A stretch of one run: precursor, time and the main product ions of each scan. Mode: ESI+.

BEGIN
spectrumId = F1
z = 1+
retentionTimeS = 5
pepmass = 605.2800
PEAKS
111.0448,9
127.0766,5
155.0723,100
156.0751,9
173.0833,38
217.1069,46
326.7379,4
361.2969,4
477.1887,5
503.0885,5
END

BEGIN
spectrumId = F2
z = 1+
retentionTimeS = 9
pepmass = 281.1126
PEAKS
89.0603,31
107.0719,36
147.0572,11
175.0528,11
193.0630,3
193.0971,26
219.0764,100
220.0832,14
237.0868,45
238.0943,3
END

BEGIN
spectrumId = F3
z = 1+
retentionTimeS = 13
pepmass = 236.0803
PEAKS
155.0704,14
169.9328,18
183.9121,18
201.9225,24
203.9414,17
213.9225,100
214.9268,8
219.9331,11
231.9369,17
236.0804,21
END

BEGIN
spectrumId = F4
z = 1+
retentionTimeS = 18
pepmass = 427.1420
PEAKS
112.8960,16
114.8934,11
196.8779,35
212.8518,100
214.8498,22
234.8375,6
308.7664,7
336.7816,23
354.7928,14
427.1360,7
END

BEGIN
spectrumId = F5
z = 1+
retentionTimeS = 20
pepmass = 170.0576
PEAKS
86.9101,10
89.0724,14
96.9222,27
100.0761,29
109.0777,6
112.8960,100
124.0873,13
152.0238,16
152.0336,7
170.0603,59
END

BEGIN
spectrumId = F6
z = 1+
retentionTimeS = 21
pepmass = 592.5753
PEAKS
112.8960,62
114.8933,33
122.9248,10
196.8810,14
212.8518,100
214.8498,21
234.8335,5
352.7551,13
370.7660,13
444.6990,7
END

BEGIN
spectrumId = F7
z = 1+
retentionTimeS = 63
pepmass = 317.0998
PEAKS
102.0926,28
123.0933,89
124.0964,30
154.9432,38
172.9538,66
190.9646,49
216.1257,100
231.0870,47
267.8866,39
294.8680,34
END

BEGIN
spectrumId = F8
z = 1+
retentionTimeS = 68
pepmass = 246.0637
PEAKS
84.9609,6
114.0916,100
115.0963,12
124.0886,27
158.1199,19
185.0141,6
196.9350,11
203.0260,11
224.9306,20
246.0641,83
END

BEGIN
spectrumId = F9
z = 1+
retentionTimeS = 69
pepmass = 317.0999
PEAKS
85.0664,16
102.0927,12
159.0670,16
176.0925,15
216.1263,100
217.1292,21
231.0863,17
267.8848,24
END

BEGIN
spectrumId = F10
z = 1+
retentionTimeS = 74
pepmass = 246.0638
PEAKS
84.9612,13
114.0917,82
124.0874,18
155.0720,10
158.1196,14
188.0732,10
203.0256,12
214.0602,8
224.9301,15
246.0638,100
END

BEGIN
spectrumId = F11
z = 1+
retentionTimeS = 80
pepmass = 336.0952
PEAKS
110.0725,84
127.0881,100
330.0072,59
END

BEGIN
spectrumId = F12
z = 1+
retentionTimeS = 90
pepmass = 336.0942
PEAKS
80.0357,45
110.0725,100
127.0879,64
184.1726,67
END

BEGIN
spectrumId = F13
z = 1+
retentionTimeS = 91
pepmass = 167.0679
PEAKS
84.9602,100
102.9706,29
116.9664,51
120.0810,13
120.9810,17
126.0914,33
139.9821,46
144.9630,15
149.0709,13
167.0701,12
END

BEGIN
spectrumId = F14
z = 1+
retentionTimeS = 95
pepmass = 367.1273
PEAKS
163.0291,3
207.0541,14
233.0698,21
234.0765,2
251.0800,15
277.0956,31
278.1006,2
321.0881,4
321.1219,100
322.1252,19
END

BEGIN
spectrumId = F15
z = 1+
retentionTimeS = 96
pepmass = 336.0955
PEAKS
110.0725,14
127.0878,14
188.0812,11
214.0588,100
219.1525,10
319.1222,31
END

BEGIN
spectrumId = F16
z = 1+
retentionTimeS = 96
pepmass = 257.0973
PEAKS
110.0728,6
136.0773,8
138.0672,2
140.0683,12
155.0712,2
165.0562,2
215.0938,2
218.9321,2
234.9513,17
257.0992,100
END

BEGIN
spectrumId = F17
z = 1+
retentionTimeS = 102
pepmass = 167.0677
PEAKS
84.9603,50
102.9707,15
116.9664,23
120.9810,10
123.0918,7
126.0915,100
127.0755,9
139.9821,17
149.0709,8
167.0678,9
END

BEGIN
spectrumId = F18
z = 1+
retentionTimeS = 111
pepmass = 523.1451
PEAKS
160.9918,3
179.0000,26
271.0260,13
273.0644,5
288.0286,22
289.0363,100
290.0390,16
291.0429,6
306.0391,4
307.0444,4
END

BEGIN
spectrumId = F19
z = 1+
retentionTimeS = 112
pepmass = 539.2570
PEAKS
257.0623,3
257.0992,100
258.1029,12
273.0686,3
288.0336,3
289.0422,4
305.1469,53
306.0357,3
306.1498,10
END

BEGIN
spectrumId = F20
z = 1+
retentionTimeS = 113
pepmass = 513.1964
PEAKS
151.0340,18
173.0184,5
173.0807,3
253.0545,3
257.0498,12
257.0988,12
259.0751,8
279.0811,100
280.0844,13
385.0968,3
END

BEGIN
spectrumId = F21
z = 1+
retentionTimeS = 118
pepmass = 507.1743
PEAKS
84.0458,4
86.0971,3
130.0501,3
163.0277,20
181.0411,6
273.0642,100
274.0670,14
291.0748,45
292.0781,6
507.1734,4
END

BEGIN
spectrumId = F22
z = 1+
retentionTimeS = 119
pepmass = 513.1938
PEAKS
88.0773,4
151.0355,12
173.0833,4
257.0540,20
257.1037,16
259.0782,11
279.0814,100
280.0881,11
307.3059,4
327.2158,4
END

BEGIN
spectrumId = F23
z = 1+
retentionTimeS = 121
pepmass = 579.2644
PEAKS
214.0586,19
215.0644,2
301.0954,6
301.1268,100
302.1294,18
END

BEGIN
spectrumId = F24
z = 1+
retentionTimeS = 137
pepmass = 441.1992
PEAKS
145.0751,1
229.1548,4
293.1368,4
294.1453,1
319.0818,1
319.1161,20
320.1200,5
441.2007,100
END

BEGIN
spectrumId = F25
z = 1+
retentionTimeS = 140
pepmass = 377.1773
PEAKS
179.0003,2
231.0848,1
267.0545,1
271.0315,2
275.1098,2
289.0390,1
319.1402,2
319.1778,3
362.1259,1
377.1779,100
END

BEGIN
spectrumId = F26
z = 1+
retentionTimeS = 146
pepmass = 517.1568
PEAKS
229.0383,3
273.0642,3
301.0592,100
302.0625,15
319.0697,37
320.0729,5
END

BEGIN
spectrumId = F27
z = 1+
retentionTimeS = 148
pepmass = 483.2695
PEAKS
83.0861,20
121.0762,2
149.0709,13
167.0814,100
168.0850,9
193.0970,3
249.1595,12
250.1628,2
END

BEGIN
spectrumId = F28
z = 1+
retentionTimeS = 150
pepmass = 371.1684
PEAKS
89.0602,1
101.0601,10
102.0635,1
103.0757,7
147.1013,3
284.1003,46
285.1034,8
371.1688,100
END

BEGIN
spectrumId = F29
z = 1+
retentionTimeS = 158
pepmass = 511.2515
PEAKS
511.1801,4
511.2515,100
END

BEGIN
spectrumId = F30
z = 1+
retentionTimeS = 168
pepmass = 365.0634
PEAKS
84.9601,8
119.0017,15
137.0121,8
145.0170,8
163.0277,98
181.0382,28
191.0226,100
192.0260,6
209.0332,19
365.0652,33
END

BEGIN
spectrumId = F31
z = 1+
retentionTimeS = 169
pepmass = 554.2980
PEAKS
120.0824,100
126.0567,47
193.1002,60
195.1132,47
244.1404,59
276.0698,49
279.1345,87
292.1703,53
389.2270,46
390.2202,58
END

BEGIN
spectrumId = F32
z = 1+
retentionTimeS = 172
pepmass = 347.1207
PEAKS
86.0613,1
88.0764,1
89.0603,1
133.0877,1
155.0721,1
175.0453,2
303.1354,1
347.1211,100
END

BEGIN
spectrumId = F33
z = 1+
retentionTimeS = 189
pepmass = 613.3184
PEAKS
240.1012,1
613.3192,100
END

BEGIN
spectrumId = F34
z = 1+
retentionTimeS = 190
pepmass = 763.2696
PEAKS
163.0277,10
181.0381,3
273.0642,77
274.0676,8
291.0747,31
292.0786,4
401.1116,100
402.1148,20
403.1158,3
END

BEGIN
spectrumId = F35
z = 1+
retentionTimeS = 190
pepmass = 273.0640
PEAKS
99.0445,14
100.0490,9
100.9914,7
119.0018,21
123.0934,8
137.0124,12
145.0192,9
163.0277,100
181.0383,30
273.0644,95
END

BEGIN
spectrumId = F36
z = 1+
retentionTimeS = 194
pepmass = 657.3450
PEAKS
657.2393,3
657.3456,100
END

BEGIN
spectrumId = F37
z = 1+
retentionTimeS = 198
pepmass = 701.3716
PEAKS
701.3716,100
END

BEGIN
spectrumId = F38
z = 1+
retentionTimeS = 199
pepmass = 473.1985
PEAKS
345.1512,2
473.1990,100
END

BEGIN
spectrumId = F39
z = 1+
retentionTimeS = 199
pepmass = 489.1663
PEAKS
145.0168,5
163.0276,22
251.0799,100
252.0833,10
255.0535,8
273.0641,37
291.0748,9
361.1166,37
362.1199,7
489.1654,100
END

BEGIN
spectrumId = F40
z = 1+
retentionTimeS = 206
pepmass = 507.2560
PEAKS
506.2548,1
507.1849,4
507.2565,100
END

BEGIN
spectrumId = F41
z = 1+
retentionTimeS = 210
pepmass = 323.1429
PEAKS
89.0602,7
103.0757,18
111.0443,12
155.0702,42
156.0736,8
173.0808,28
217.1069,32
261.1330,26
262.1366,8
323.1462,100
END

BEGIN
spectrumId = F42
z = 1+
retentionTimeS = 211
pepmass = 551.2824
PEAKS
550.2809,1
551.2014,4
551.2828,100
END

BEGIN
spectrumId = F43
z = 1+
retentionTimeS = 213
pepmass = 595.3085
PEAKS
594.3080,1
595.2194,4
595.3089,100
END

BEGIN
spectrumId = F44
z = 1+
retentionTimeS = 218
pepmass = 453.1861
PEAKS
111.0442,19
155.0701,80
173.0807,46
175.0500,9
217.1068,40
219.0762,100
220.0794,14
237.0866,15
261.1329,25
453.1865,10
END

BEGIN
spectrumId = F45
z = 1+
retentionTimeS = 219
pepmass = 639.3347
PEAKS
638.3325,2
639.3348,100
END

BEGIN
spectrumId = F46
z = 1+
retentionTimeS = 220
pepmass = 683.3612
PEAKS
682.3568,1
683.2493,4
683.3610,100
END

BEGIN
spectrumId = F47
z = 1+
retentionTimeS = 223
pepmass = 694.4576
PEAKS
89.0602,4
103.0757,100
104.0790,6
117.0912,3
133.0859,3
147.1015,47
148.1048,4
191.1278,3
END

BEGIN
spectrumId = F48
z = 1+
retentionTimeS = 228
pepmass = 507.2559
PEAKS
507.1851,4
507.2566,100
END

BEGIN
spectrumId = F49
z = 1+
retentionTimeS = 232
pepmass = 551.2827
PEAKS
551.2828,100
END

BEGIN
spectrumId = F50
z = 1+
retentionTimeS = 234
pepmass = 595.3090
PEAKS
595.2188,4
595.3087,100
END

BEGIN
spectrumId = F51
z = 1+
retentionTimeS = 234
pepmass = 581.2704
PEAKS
111.0443,23
155.0701,100
173.0808,22
193.0970,21
217.1068,15
231.1125,20
259.1074,68
303.1337,14
495.2770,20
581.2696,16
END

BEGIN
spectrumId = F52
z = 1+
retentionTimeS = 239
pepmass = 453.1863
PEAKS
111.0443,14
155.0701,53
173.0808,31
175.0502,7
217.1069,30
219.0762,100
220.0795,15
237.0867,13
261.1329,21
453.1859,9
END

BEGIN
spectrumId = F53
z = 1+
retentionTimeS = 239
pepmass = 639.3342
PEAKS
639.2333,4
639.3349,100
END

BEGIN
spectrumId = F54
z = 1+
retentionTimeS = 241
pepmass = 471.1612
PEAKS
89.0602,6
103.0757,6
111.0457,2
133.0861,2
155.0703,7
173.0812,3
217.1105,2
219.0762,7
300.1494,2
471.1626,100
END

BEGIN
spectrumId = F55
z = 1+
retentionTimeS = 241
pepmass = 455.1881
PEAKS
455.1883,100
END

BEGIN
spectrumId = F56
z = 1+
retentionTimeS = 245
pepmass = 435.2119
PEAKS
111.0442,20
155.0701,100
156.0734,62
157.0750,13
173.0807,21
174.0840,14
217.1068,13
218.1101,12
390.1834,9
435.2118,19
END

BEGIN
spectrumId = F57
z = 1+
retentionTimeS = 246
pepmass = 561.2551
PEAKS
89.0602,7
111.0444,23
129.0547,7
155.0702,100
156.0736,9
173.0809,65
217.1070,35
219.0763,13
389.1801,11
433.2067,14
END

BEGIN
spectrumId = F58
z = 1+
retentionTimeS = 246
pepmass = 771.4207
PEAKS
155.0703,1
637.3806,1
771.4130,100
END

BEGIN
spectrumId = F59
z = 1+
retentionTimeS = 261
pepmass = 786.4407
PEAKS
89.0602,29
111.0443,16
133.0859,16
155.0701,100
156.0735,14
173.0807,38
217.1068,30
261.1329,16
389.1802,12
433.2065,9
END

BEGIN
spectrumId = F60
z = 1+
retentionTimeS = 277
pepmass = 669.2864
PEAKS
89.0611,8
111.0443,17
155.0702,100
156.0736,8
173.0808,40
217.1069,42
219.0762,52
261.1331,14
389.1802,19
433.2062,12
END

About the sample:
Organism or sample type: Homo sapiens
Instrument: Q Exactive
Preparation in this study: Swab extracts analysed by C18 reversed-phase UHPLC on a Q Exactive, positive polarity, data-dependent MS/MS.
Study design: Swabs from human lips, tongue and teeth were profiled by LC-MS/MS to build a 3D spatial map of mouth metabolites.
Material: mouth swab
Method: C18 RP-UHPLC, Q Exactive, positive mode
Data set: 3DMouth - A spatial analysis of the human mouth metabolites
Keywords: Human, Swab, Mouth, Teeth
Repository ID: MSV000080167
